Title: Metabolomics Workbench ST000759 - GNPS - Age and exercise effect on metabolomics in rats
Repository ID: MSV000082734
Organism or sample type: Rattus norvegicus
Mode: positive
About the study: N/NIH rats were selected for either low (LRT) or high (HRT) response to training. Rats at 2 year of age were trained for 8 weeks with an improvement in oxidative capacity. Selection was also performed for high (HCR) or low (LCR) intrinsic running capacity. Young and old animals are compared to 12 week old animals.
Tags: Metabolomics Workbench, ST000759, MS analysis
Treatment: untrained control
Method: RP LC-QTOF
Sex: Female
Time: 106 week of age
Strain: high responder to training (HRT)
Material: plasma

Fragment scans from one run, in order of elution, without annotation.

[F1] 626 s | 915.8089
ProductMz  int
---------------------
59.0632    4
609.8644   7
610.8698   62
611.8752   96
612.8807   64
613.8851   24
614.8861   3
616.5298   3
618.5471   2
897.8798   2
898.7791   2
915.8063   100

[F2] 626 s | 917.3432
ProductMz  int
---------------------
611.8763   16
612.8814   87
613.8887   64
614.8923   10
917.3390   100

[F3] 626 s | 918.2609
ProductMz  int
---------------------
612.8829   27
613.8878   100
614.8948   26

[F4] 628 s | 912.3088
ProductMz  int
---------------------
579.5295   1
591.5304   6
593.5435   1
606.8396   2
606.8685   1
607.8488   18
608.8578   20
609.8661   20
610.8651   15
611.4820   1
611.8766   10
612.8813   6
613.8853   3
625.5106   1
639.5372   1
895.7678   1
912.3078   100

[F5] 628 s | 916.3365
ProductMz  int
---------------------
610.8691   4
611.8761   40
612.8821   36
613.8880   13
614.8916   1
916.3359   100

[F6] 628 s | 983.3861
ProductMz  int
---------------------
88.1115    13
100.1152   5
281.0454   3
356.0601   1
921.6915   6
921.7484   6
983.3995   100

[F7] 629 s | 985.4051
ProductMz  int
---------------------
88.1124    14
100.1135   1
102.1287   11
103.1367   1
298.0919   1
603.5607   2
680.6306   5
968.8105   2
985.4099   100

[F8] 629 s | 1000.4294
ProductMz  int
---------------------
88.1134    4
100.1140   4
102.1274   6
116.1451   1
575.5011   1
655.5436   2
655.5692   10
679.5600   2
703.5944   4
855.7350   1
901.3477   1
919.6025   3
931.7558   4
931.7963   1
932.8047   1
935.6348   3
983.7918   5
1000.4242  100

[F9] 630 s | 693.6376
ProductMz  int
---------------------
147.1157   2
148.1192   3
161.1318   2
162.1354   2
369.3500   28
370.3539   89
371.3572   100
372.3610   41
676.6013   3

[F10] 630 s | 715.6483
ProductMz  int
---------------------
147.1164   3
161.1318   3
243.2101   2
369.3504   85
370.3544   100
698.5926   4

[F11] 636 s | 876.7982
ProductMz  int
---------------------
239.2369   3
263.2365   6
265.2523   4
313.2733   4
339.2885   2
341.3043   2
551.5008   2
575.4991   79
577.5141   98
579.5297   77
603.5297   100
605.5440   10
841.7599   3
859.7689   12
873.9952   4
876.7933   92

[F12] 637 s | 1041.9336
ProductMz  int
---------------------
157.0990   3
161.1307   2
243.2073   1
369.3492   29
505.4722   1
673.5686   4
673.5991   7
696.5720   1
737.6714   2
744.6686   5
882.7558   4
883.7227   1
883.7835   2
907.7767   9
983.7543   1
988.7719   1
1024.8851  2
1041.9340  100
